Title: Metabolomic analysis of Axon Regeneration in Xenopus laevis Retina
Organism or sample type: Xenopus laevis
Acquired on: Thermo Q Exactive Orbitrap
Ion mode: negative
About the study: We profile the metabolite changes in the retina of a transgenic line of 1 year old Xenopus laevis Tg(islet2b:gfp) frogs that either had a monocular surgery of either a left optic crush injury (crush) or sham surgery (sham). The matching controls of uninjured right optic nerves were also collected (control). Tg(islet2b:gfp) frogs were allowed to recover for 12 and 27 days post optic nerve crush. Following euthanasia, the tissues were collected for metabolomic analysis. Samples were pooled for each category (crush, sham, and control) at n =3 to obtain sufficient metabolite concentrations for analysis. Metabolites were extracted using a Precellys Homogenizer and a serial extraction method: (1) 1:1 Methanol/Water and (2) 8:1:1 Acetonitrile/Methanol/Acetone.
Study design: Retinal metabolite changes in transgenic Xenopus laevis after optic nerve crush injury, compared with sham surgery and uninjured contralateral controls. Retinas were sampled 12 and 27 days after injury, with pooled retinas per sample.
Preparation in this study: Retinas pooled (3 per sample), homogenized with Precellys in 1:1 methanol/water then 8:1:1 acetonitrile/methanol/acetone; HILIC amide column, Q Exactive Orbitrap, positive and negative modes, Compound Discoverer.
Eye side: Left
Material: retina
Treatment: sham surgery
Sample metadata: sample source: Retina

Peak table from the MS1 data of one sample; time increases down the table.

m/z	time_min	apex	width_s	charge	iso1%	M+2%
167.8359	2.33	5.4e4	5	-	-	-
312.9732	2.33	4.8e4	5	-	-	-
159.9935	2.33	4.4e4	5	-	-	-
144.9224	2.33	4.4e4	4	-	-	-
250.1120	2.33	4.0e4	6	-	-	-
169.8329	2.33	3.9e4	5	-	-	-
789.4675	2.33	3.6e4	4	-	-	-
213.9821	2.33	3.2e4	5	-	-	-
262.9761	2.33	3.0e4	6	-	-	-
87.7200	2.33	3.0e4	5	-	-	-
198.8079	2.33	2.9e4	5	-	-	-
208.9876	2.33	2.8e4	6	-	-	-
362.9700	2.33	2.7e4	6	-	-	-
87.7189	2.33	2.6e4	4	-	-	-
150.8885	2.33	2.5e4	4	-	-	-
128.9320	2.33	2.4e4	25	-	-	-
255.8224	2.33	2.4e4	6	-	-	-
259.0013	2.33	2.3e4	6	-	-	-
226.9782	2.33	2.3e4	5	-	-	-
115.9195	2.33	2.1e4	3	-	-	-
87.7215	2.33	2.0e4	6	-	-	-
137.0081	2.33	2.0e4	4	-	-	-
91.8757	2.33	1.9e4	6	-	-	-
339.2003	2.33	1.9e4	5	-	-	-
88.9867	2.33	1.9e4	6	-	-	-
171.8302	2.33	1.6e4	6	-	-	-
238.0931	2.33	1.5e4	5	-	-	-
87.7153	2.33	1.4e4	5	-	-	-
87.7213	2.33	1.4e4	5	-	-	-
87.7174	2.33	1.3e4	6	-	-	-
345.1840	2.40	4.2e5	3	1	26	-
172.0838	2.40	4.1e5	3	-	-	-
235.9263	2.40	3.9e5	3	-	-	-
146.9378	2.40	3.8e5	3	-	-	-
260.1409	2.40	3.3e5	3	-	-	-
164.0042	2.40	3.0e5	4	-	-	-
170.8703	2.40	2.9e5	4	-	-	-
421.2274	2.40	2.9e5	4	-	-	-
232.1093	2.40	2.8e5	3	-	-	-
178.8150	2.40	2.5e5	3	-	-	-
148.0066	2.40	2.4e5	4	-	-	-
189.9312	2.40	2.3e5	3	-	-	-
191.0001	2.40	2.2e5	4	-	-	-
246.1250	2.40	2.2e5	3	-	-	-
176.8168	2.40	2.0e5	3	-	-	-
160.8431	2.40	1.9e5	3	-	-	-
135.9702	2.40	1.8e5	3	-	-	-
105.9594	2.40	1.8e5	4	-	-	-
386.0754	2.40	1.8e5	4	-	-	-
178.8799	2.40	1.7e5	3	-	-	-
264.1359	2.40	1.7e5	3	-	-	-
178.9768	2.40	1.7e5	6	-	-	-
381.1607	2.40	1.7e5	4	-	-	-
205.8395	2.40	1.6e5	4	-	-	-
89.0233	2.40	1.5e5	4	-	-	-
207.8366	2.40	1.5e5	4	-	-	-
128.9586	2.40	1.3e5	4	-	-	-
138.0048	2.40	1.2e5	4	-	-	-
82.9530	2.40	1.2e5	4	-	-	-
219.0907	2.40	1.1e5	3	-	-	-
84.0079	2.40	1.0e5	3	-	-	-
180.9726	2.40	1.0e5	5	-	-	-
107.9928	2.40	9.7e4	4	-	-	-
594.3231	2.40	9.4e4	4	-	-	-
287.1519	2.40	9.3e4	4	-	-	-
172.0635	2.40	9.3e4	5	-	-	-
250.1120	2.40	8.1e4	6	-	-	-
328.1284	2.40	7.7e4	5	-	-	-
102.9558	2.40	7.5e4	3	-	-	-
300.0972	2.40	7.4e4	6	-	-	-
231.9317	2.40	7.3e4	5	-	-	-
75.0075	2.40	6.8e4	4	-	-	-
118.0037	2.40	6.3e4	8	-	-	-
256.0500	2.40	6.1e4	3	-	-	-
222.0803	2.40	5.9e4	5	-	-	-
135.0749	2.40	4.9e4	5	-	-	-
298.9436	2.40	4.7e4	4	-	-	-
105.0182	2.40	4.0e4	4	-	-	-
311.1693	2.40	3.5e4	6	-	-	-
249.0996	2.40	2.9e4	6	-	-	-
325.1848	2.40	2.8e4	5	-	-	-
248.9608	2.40	2.5e4	4	-	-	-
87.0076	2.40	2.3e4	8	-	-	-
252.1090	2.40	2.3e4	6	-	-	-
238.0932	2.40	2.2e4	6	-	-	-
192.0510	2.40	2.0e4	6	-	-	-
91.0007	2.44	2.6e5	4	-	-	-
114.0163	2.44	6.6e4	5	-	-	-
789.5200	2.44	2.4e4	5	-	-	-
164.1016	2.44	1.8e4	3	-	-	-
82.9707	2.49	2.7e5	7	-	-	-
381.1605	2.51	4.1e5	4	-	-	-
159.8687	2.51	4.1e5	4	-	-	-
305.9636	2.51	3.6e5	4	-	-	-
307.9609	2.51	3.6e5	4	-	-	-
345.1837	2.51	3.6e5	4	-	-	-
158.8459	2.51	3.4e5	4	-	-	-
193.8151	2.51	3.0e5	4	-	-	-
260.1407	2.51	2.8e5	4	1	24	-
170.8702	2.51	2.7e5	4	-	-	-
164.0040	2.51	2.6e5	4	-	-	-
255.8222	2.51	2.6e5	4	-	-	-
232.1091	2.51	2.5e5	4	-	-	-
148.0065	2.51	2.4e5	4	-	-	-
246.1249	2.51	2.3e5	4	-	-	-
191.0000	2.51	2.3e5	4	-	-	-
257.8194	2.51	2.1e5	4	-	-	-
180.8990	2.51	2.1e5	4	-	-	-
166.8325	2.51	1.8e5	4	-	-	-
178.8797	2.51	1.7e5	4	-	-	-
135.9700	2.51	1.6e5	4	-	-	-
206.0126	2.51	1.6e5	4	-	-	-
178.8149	2.51	1.5e5	4	-	-	-
224.8033	2.51	1.5e5	4	-	-	-
142.8957	2.51	1.4e5	4	-	-	-
207.8365	2.51	1.4e5	4	-	-	-
205.8393	2.51	1.3e5	4	-	-	-
328.1283	2.51	1.2e5	4	-	-	-
309.9586	2.51	1.1e5	4	-	-	-
138.0047	2.51	1.1e5	4	-	-	-
383.1576	2.51	1.1e5	4	-	-	-
176.8168	2.51	1.0e5	4	-	-	-
259.8166	2.51	9.4e4	4	-	-	-
219.0906	2.51	8.9e4	4	-	-	-
231.0709	2.51	8.9e4	6	-	-	-
314.1126	2.51	8.5e4	4	-	-	-
182.8962	2.51	8.4e4	4	-	-	-
123.9010	2.51	8.0e4	4	-	-	-
180.8780	2.51	8.0e4	3	-	-	-
256.0496	2.51	7.5e4	4	-	-	-
433.2362	2.51	7.1e4	5	-	-	-
419.2206	2.51	7.0e4	6	-	-	-
287.1516	2.51	6.6e4	4	-	-	-
102.9556	2.51	6.6e4	4	-	-	-
117.0182	2.51	5.9e4	4	-	-	-
405.2049	2.51	5.8e4	4	-	-	-
300.0969	2.51	5.6e4	4	-	-	-
125.8992	2.51	5.5e4	4	-	-	-
226.8012	2.51	5.5e4	5	-	-	-
789.5127	2.51	5.4e4	4	-	-	-
84.0077	2.51	5.1e4	9	-	-	-
87.7238	2.51	4.9e4	4	-	-	-
98.9056	2.51	4.6e4	4	-	-	-
238.8582	2.51	4.5e4	10	-	-	-
182.9880	2.51	4.3e4	4	-	-	-
115.0025	2.51	4.2e4	4	-	-	-
121.0033	2.51	4.1e4	3	-	-	-
87.7204	2.51	4.0e4	5	-	-	-
87.7226	2.51	3.8e4	4	-	-	-
121.9121	2.51	3.8e4	4	-	-	-
287.0785	2.51	3.2e4	17	-	-	-
336.0781	2.51	3.1e4	5	-	-	-
87.7263	2.51	3.1e4	7	-	-	-
87.7220	2.51	2.9e4	4	-	-	-
87.7195	2.51	2.7e4	4	-	-	-
87.7211	2.51	2.4e4	4	-	-	-
992.6270	2.56	1.2e4	9	-	-	-
148.0066	2.58	4.3e5	4	-	-	-
82.9707	2.58	4.1e5	3	-	-	-
381.1607	2.58	4.1e5	4	1	13	27
305.9637	2.58	3.7e5	4	-	-	-
191.0001	2.58	3.7e5	4	-	-	-
260.1409	2.58	3.4e5	4	-	-	-
180.8991	2.58	3.3e5	3	-	-	-
170.8703	2.58	3.3e5	4	-	-	-
158.9903	2.58	3.2e5	12	-	-	-
307.9613	2.58	3.2e5	4	-	-	-
232.1092	2.58	3.1e5	4	-	-	-
246.1250	2.58	2.6e5	4	-	-	-
178.8799	2.58	2.6e5	4	-	-	-
259.8166	2.58	2.6e5	4	-	-	-
212.9789	2.58	2.4e5	14	1	6	-
135.9702	2.58	2.3e5	4	-	-	-
105.9594	2.58	2.2e5	4	-	-	-
205.8395	2.58	2.1e5	4	-	-	-
138.0047	2.58	2.1e5	4	-	-	-
207.8366	2.58	2.0e5	4	-	-	-
166.8326	2.58	2.0e5	4	-	-	-
128.9586	2.58	1.9e5	4	-	-	-
386.0752	2.58	1.9e5	4	1	14	-
146.9379	2.58	1.8e5	4	-	-	-
224.8035	2.58	1.8e5	4	-	-	-
142.8958	2.58	1.8e5	4	-	-	-
264.1358	2.58	1.7e5	4	-	-	-
172.8672	2.58	1.6e5	4	-	-	-
102.9558	2.58	1.5e5	4	-	-	-
191.8548	2.58	1.5e5	4	-	-	-
178.8150	2.58	1.3e5	4	-	-	-
256.0498	2.58	1.3e5	4	-	-	-
231.0710	2.58	1.3e5	4	-	-	-
219.0907	2.58	1.2e5	4	-	-	-
68.9945	2.58	1.2e5	4	-	-	-
250.1118	2.58	1.2e5	4	-	-	-
182.8963	2.58	1.1e5	4	-	-	-
328.1283	2.58	1.1e5	4	-	-	-
176.8168	2.58	1.1e5	4	-	-	-
189.9311	2.58	1.1e5	4	-	-	-
287.1518	2.58	1.0e5	4	-	-	-
206.0126	2.58	1.0e5	4	-	-	-
180.9725	2.58	1.0e5	4	-	-	-
89.0232	2.58	9.8e4	4	-	-	-
309.9589	2.58	9.4e4	4	-	-	-
228.9941	2.58	9.2e4	4	-	-	-
84.0079	2.58	9.1e4	6	-	-	-
123.9011	2.58	9.0e4	5	-	-	-
244.9854	2.58	8.6e4	14	-	-	-
144.9909	2.58	8.6e4	10	-	-	-
236.0961	2.58	8.4e4	4	-	-	-
441.6819	2.58	8.3e4	5	-	-	-
226.8011	2.58	7.9e4	4	-	-	-
321.1032	2.58	7.9e4	6	-	-	-
314.1127	2.58	7.4e4	5	-	-	-
203.7987	2.58	7.4e4	7	-	-	-
209.8336	2.58	7.3e4	6	-	-	-
165.8359	2.58	7.3e4	8	-	-	-
300.0971	2.58	7.2e4	4	-	-	-
119.9460	2.58	7.2e4	7	-	-	-
222.0802	2.58	7.1e4	8	-	-	-
439.6849	2.58	7.1e4	7	-	-	-
118.0037	2.58	7.0e4	4	-	-	-
121.9122	2.58	6.9e4	4	-	-	-
92.9269	2.58	6.8e4	4	-	-	-
144.8941	2.58	6.7e4	4	-	-	-
185.8652	2.58	6.7e4	8	-	-	-
248.9608	2.58	6.7e4	5	-	-	-
258.9164	2.58	6.7e4	4	-	-	-
422.2303	2.58	6.6e4	5	-	-	-
158.0716	2.58	6.5e4	6	-	-	-
75.0075	2.58	6.5e4	4	-	-	-
135.0749	2.58	6.4e4	4	-	-	-
182.9881	2.58	6.1e4	5	-	-	-
126.8800	2.58	6.0e4	9	-	-	-
165.9025	2.58	6.0e4	6	-	-	-
129.9749	2.58	6.0e4	8	-	-	-
131.0354	2.58	6.0e4	5	-	-	-
104.9528	2.58	5.9e4	6	-	-	-
433.2365	2.58	5.8e4	4	-	-	-
183.9198	2.58	5.7e4	7	-	-	-
88.0028	2.58	5.6e4	4	-	-	-
82.9529	2.58	5.6e4	4	-	-	-
231.9318	2.58	5.5e4	5	-	-	-
248.8874	2.58	5.5e4	6	-	-	-
121.0034	2.58	5.5e4	5	-	-	-
98.9057	2.58	4.9e4	4	-	-	-
188.9326	2.58	4.8e4	5	-	-	-
241.7582	2.58	4.6e4	6	-	-	-
240.8554	2.58	4.6e4	10	-	-	-
144.8928	2.58	4.6e4	5	-	-	-
138.0188	2.58	4.5e4	8	-	-	-
107.9927	2.58	4.5e4	8	-	-	-
180.8119	2.58	4.4e4	7	-	-	-
238.0932	2.58	4.3e4	4	-	-	-
141.8672	2.58	4.1e4	12	-	-	-
123.9103	2.58	4.1e4	6	-	-	-
128.8772	2.58	4.0e4	6	-	-	-
220.8142	2.58	4.0e4	5	-	-	-
152.9246	2.58	3.8e4	9	-	-	-
258.0467	2.58	3.7e4	7	-	-	-
145.0498	2.58	3.7e4	7	-	-	-
116.0343	2.58	3.7e4	5	-	-	-
298.9432	2.58	3.6e4	8	-	-	-
125.8993	2.58	3.6e4	7	-	-	-
268.1824	2.58	3.6e4	9	-	-	-
218.8171	2.58	3.5e4	5	-	-	-
209.0615	2.58	3.4e4	4	-	-	-
170.0715	2.58	3.3e4	7	-	-	-
87.7265	2.58	3.2e4	8	-	-	-
224.0773	2.58	3.1e4	8	-	-	-
252.1090	2.58	3.1e4	10	-	-	-
262.1199	2.58	2.9e4	6	-	-	-
140.9852	2.58	2.9e4	6	-	-	-
418.0813	2.58	2.8e4	7	-	-	-
121.0286	2.58	2.7e4	5	-	-	-
318.0877	2.58	2.7e4	5	-	-	-
443.6787	2.58	2.5e4	6	-	-	-
131.0341	2.58	2.5e4	7	-	-	-
498.2803	2.58	2.5e4	6	-	-	-
144.9766	2.58	2.3e4	6	-	-	-
132.8632	2.58	2.3e4	6	-	-	-
293.1761	2.58	2.1e4	8	-	-	-
258.8191	2.58	2.0e4	6	-	-	-
248.9734	2.58	2.0e4	7	-	-	-
789.4922	2.58	2.0e4	5	-	-	-
263.1154	2.58	1.5e4	8	-	-	-
259.0012	2.58	1.4e4	13	-	-	-
87.7223	2.59	2.3e4	4	-	-	-
232.1090	2.64	5.7e4	4	-	-	-
294.9824	2.64	2.0e4	15	-	-	-
594.3226	2.66	7.4e4	3	-	-	-
221.8002	2.71	9.3e4	3	-	-	-
189.9309	2.78	7.5e4	4	-	-	-
188.9322	2.78	5.3e4	7	-	-	-
156.0559	2.80	6.2e4	5	-	-	-
100.9036	2.80	3.4e4	4	-	-	-
126.8800	2.80	2.6e4	5	-	-	-
267.7484	2.84	3.4e4	4	-	-	-
227.7935	2.85	4.3e5	4	-	-	-
125.8992	2.85	2.6e5	5	-	-	-
336.8590	2.85	2.2e5	6	-	-	-
125.8981	2.85	2.1e5	6	-	-	-
312.7315	2.85	1.8e5	4	-	-	-
231.9315	2.85	1.4e5	5	-	-	-
314.7293	2.85	1.1e5	4	-	-	-
310.7336	2.85	1.1e5	3	-	-	-
232.7637	2.85	7.3e4	3	-	-	-
246.8050	2.85	5.0e4	5	-	-	-
180.8989	2.87	2.8e5	8	-	-	-
159.8683	2.87	2.6e5	3	-	-	-
142.8957	2.87	2.6e5	9	-	-	-
144.8939	2.87	2.1e5	5	-	-	-
170.8701	2.87	1.9e5	18	-	-	-
230.7661	2.87	1.4e5	4	-	-	-
191.9284	2.87	1.1e5	6	-	-	-
98.9056	2.87	1.1e5	5	-	-	-
172.8671	2.87	9.7e4	12	-	-	-
118.0135	2.87	9.4e4	6	-	-	-
145.9408	2.87	9.2e4	6	-	-	-
194.9238	2.87	9.2e4	6	-	-	-
498.7845	2.87	8.9e4	5	-	-	-
144.9424	2.87	8.7e4	7	-	-	-
114.9887	2.87	5.9e4	5	-	-	-
189.8574	2.89	3.8e5	4	-	-	-
789.4808	2.89	1.1e5	6	-	-	-
132.8642	2.89	6.0e4	6	-	-	-
87.7181	2.91	1.1e5	18	-	-	-
130.0500	2.91	8.2e4	9	-	-	-
226.8011	2.91	7.0e4	8	-	-	-
206.0124	2.91	5.4e4	7	-	-	-
232.1090	2.92	3.3e5	19	-	-	-
246.1248	2.92	3.2e5	6	-	-	-
307.9608	2.92	2.9e5	6	-	-	-
148.0064	2.92	2.8e5	22	-	-	-
159.8686	2.92	2.8e5	7	-	-	-
305.9635	2.92	2.5e5	8	-	-	-
190.9999	2.92	2.2e5	8	-	-	-
392.1926	2.92	1.8e5	21	-	-	-
135.9700	2.92	1.8e5	14	-	-	-
176.8166	2.92	1.7e5	9	-	-	-
191.8545	2.92	1.1e5	8	-	-	-
87.7173	2.92	1.1e5	5	-	-	-
287.1515	2.92	1.1e5	8	-	-	-
309.9583	2.92	1.1e5	13	-	-	-
185.8651	2.92	9.9e4	6	-	-	-
139.0010	2.94	3.7e5	18	-	-	-
135.0748	2.94	3.5e5	7	-	-	-
178.8797	2.94	1.5e5	12	-	-	-
224.8032	2.94	1.4e5	13	-	-	-
87.7189	2.94	1.4e5	19	-	-	-
166.8324	2.94	1.3e5	14	-	-	-
214.8797	2.94	9.1e4	8	-	-	-
422.2305	2.94	8.6e4	15	-	-	-
220.0991	2.94	8.2e4	14	-	-	-
419.2203	2.94	6.8e4	8	-	-	-
182.8961	2.94	6.0e4	10	-	-	-
87.7196	2.96	1.1e5	71	-	-	-
90.5179	2.96	1.1e5	37	-	-	-
196.8109	2.96	1.1e5	9	-	-	-
92.9736	2.96	9.9e4	10	-	-	-
143.0341	2.96	9.1e4	7	-	-	-
194.0664	2.96	6.1e4	7	-	-	-
158.9902	2.98	2.7e5	9	-	-	-
158.8459	2.98	2.4e5	14	-	-	-
87.7206	2.98	1.3e5	10	-	-	-
138.0046	2.98	8.5e4	13	-	-	-
137.0234	2.98	7.5e4	35	-	-	-
162.0188	2.98	5.5e4	10	-	-	-
172.0806	2.99	1.3e5	13	-	-	-
158.9902	3.01	2.9e5	13	-	-	-
92.0085	3.01	2.9e5	12	-	-	-
90.9906	3.01	2.7e5	10	-	-	-
90.9838	3.01	1.7e5	19	-	-	-
87.7234	3.01	1.5e5	10	-	-	-
116.9274	3.01	1.1e5	5	-	-	-
187.1064	3.03	2.7e5	32	-	-	-
381.1604	3.03	2.6e5	12	-	-	-
264.1356	3.03	2.1e5	15	-	-	-
441.6817	3.03	1.5e5	15	-	-	-
386.0750	3.03	1.0e5	28	-	-	-
433.2362	3.03	9.2e4	12	-	-	-
91.0302	3.03	8.4e4	8	-	-	-
439.6844	3.03	7.6e4	15	-	-	-
180.8779	3.03	7.2e4	15	-	-	-
84.0078	3.05	4.2e5	6	-	-	-
421.2270	3.05	3.7e5	21	-	-	-
164.0040	3.05	2.1e5	21	-	-	-
220.0995	3.06	6.8e4	9	-	-	-
135.0748	3.10	2.9e5	12	-	-	-
259.8163	3.10	1.7e5	14	-	-	-
328.1282	3.10	9.0e4	18	-	-	-
128.0343	3.10	8.8e4	35	-	-	-
258.0467	3.10	6.8e4	16	-	-	-
91.0248	3.12	2.4e5	5	-	-	-
90.9780	3.12	1.8e5	16	-	-	-
91.0951	3.12	1.1e5	15	-	-	-
91.0404	3.12	6.6e4	12	-	-	-
90.9904	3.13	2.6e5	10	-	-	-
156.0557	3.13	2.5e5	6	-	-	-
91.4906	3.13	1.1e5	46	-	-	-
87.7220	3.15	9.8e4	29	-	-	-
84.9499	3.15	6.8e4	8	-	-	-
